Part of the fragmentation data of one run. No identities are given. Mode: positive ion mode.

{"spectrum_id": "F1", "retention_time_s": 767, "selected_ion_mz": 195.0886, "mz_values": [94.0618,95.0416,117.0382,122.0984,150.1234,151.0523,167.0765,177.0501,181.0768,195.0881], "intensity_values": [20,18,21,20,37,19,19,20,26,100]}

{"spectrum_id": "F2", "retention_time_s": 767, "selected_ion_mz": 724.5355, "mz_values": [178.2142,184.0692,194.0961,279.2625,330.2747,361.2731,362.2787,364.2550,709.5664,721.6529], "intensity_values": [29,28,29,45,40,100,54,37,36,40]}

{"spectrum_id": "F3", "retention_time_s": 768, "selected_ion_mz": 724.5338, "mz_values": [119.0746,184.0703,185.0731,189.1635,203.1722,361.2715,362.2724,365.2640,373.2367,721.4819], "intensity_values": [36,61,38,38,40,100,82,42,38,38]}

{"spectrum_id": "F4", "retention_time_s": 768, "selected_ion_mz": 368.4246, "mz_values": [98.0947,165.0883,165.1226,172.0689,267.1629,285.0204,324.3537,325.3409,351.1720,368.4197], "intensity_values": [23,28,22,20,19,18,20,19,18,100]}

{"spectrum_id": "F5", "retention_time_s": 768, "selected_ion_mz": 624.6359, "mz_values": [311.2848,311.3065,312.2890,340.3517,341.3508,357.2265,373.1713,603.4877,604.4937,605.4941], "intensity_values": [100,72,70,49,51,52,46,50,46,47]}

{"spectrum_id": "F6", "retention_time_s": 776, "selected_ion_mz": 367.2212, "mz_values": [109.0954,209.0133,238.2504,245.1976,262.2095,265.2628,267.1618,303.2185,324.3288,325.3267], "intensity_values": [48,44,38,43,34,47,34,33,100,41]}

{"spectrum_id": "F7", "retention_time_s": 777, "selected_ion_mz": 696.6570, "mz_values": [193.1190,239.1755,300.2187,311.2921,312.2963,440.3148,681.4297,693.6119,694.6206,696.6511], "intensity_values": [21,20,19,95,34,21,21,72,40,100]}

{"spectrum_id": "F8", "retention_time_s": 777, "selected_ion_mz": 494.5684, "mz_values": [105.0622,155.1388,235.0824,281.1711,283.2579,390.0890,456.3261,476.4067,479.5297,494.5662], "intensity_values": [16,19,18,19,20,17,18,18,19,100]}

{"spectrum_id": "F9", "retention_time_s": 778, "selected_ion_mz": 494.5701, "mz_values": [132.9456,172.1080,237.0752,336.1870,365.1552,375.1954,391.3036,439.4213,451.4764,473.3495], "intensity_values": [82,69,91,77,88,100,74,74,80,100]}

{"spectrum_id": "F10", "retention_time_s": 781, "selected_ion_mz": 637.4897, "mz_values": [213.0025,263.1913,313.1772,314.1797,315.1794,397.2745,398.2787,601.4813,602.4879,637.4823], "intensity_values": [12,18,96,34,15,100,22,44,28,62]}

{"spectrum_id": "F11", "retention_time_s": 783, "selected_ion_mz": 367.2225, "mz_values": [100.9449,180.1690,234.9846,267.0378,267.1623,268.1671,285.1346,324.3177,364.1903,365.1021], "intensity_values": [23,23,25,29,100,23,26,43,25,26]}

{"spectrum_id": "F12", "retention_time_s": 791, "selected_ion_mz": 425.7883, "mz_values": [182.9874,232.9212,319.1935,321.2056,337.2006,339.2154,347.2221,355.2097,370.2749,400.7151], "intensity_values": [44,46,59,41,100,80,71,45,46,49]}

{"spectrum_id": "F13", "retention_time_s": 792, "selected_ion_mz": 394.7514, "mz_values": [224.0994,295.1894,313.2041,319.1964,321.2049,331.2117,339.2176,343.1921,357.2273,370.2071], "intensity_values": [43,98,74,54,55,48,100,89,64,46]}

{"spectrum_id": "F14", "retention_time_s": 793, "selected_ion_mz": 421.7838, "mz_values": [309.2173,319.1289,321.2059,329.8840,335.1640,337.2063,339.2150,340.2173,343.1883,392.7610], "intensity_values": [39,39,53,39,49,100,78,50,81,39]}

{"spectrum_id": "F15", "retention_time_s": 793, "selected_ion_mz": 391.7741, "mz_values": [250.9312,313.2007,321.2063,331.2126,338.2275,339.2187,347.2346,347.7310,348.2285,357.2345], "intensity_values": [59,48,81,60,62,100,50,70,57,55]}

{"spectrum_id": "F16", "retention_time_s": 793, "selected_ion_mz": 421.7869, "mz_values": [235.0513,313.1920,321.2070,323.9341,331.2115,337.2001,339.2206,353.1465,395.2250,398.2923], "intensity_values": [49,68,64,52,75,83,100,49,49,51]}

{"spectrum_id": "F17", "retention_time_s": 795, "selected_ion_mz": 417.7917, "mz_values": [104.1361,134.0397,188.9171,234.2103,329.8117,343.1863,345.2095,353.7301,398.2368,399.7987], "intensity_values": [60,68,74,61,62,100,87,70,61,81]}

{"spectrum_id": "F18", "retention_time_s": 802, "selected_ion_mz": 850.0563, "mz_values": [226.9538,456.0618,521.9649,622.8583,669.7624,692.2214,710.7639,712.9189,808.0030,846.1151], "intensity_values": [42,52,48,48,53,42,48,42,100,49]}

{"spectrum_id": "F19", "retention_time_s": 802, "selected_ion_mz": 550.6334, "mz_values": [184.0731,207.9671,209.0452,337.2127,338.3902,348.9791,366.9402,389.0281,411.2811,451.5016], "intensity_values": [65,56,100,61,55,55,50,60,52,58]}

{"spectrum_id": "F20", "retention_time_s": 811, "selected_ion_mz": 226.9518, "mz_values": [101.9452,108.9393,167.9122,168.9128,169.0469,171.9435,183.0969,185.9219,203.9319,214.0477], "intensity_values": [30,36,61,34,31,33,31,100,44,32]}

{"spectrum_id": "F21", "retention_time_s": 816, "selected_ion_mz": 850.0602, "mz_values": [222.0857,226.9478,407.4490,564.1897,600.8322,686.7049,687.1168,694.1543,806.1298,807.9939], "intensity_values": [38,66,35,35,35,34,41,38,48,100]}

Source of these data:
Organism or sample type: Homo sapiens
Instrument: maXis
Sample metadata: material: sputum; clinical group: cystic fibrosis; extract: ethyl acetate then methanol
Project: Old Sputum Longitudinal
Keywords: CF sputum
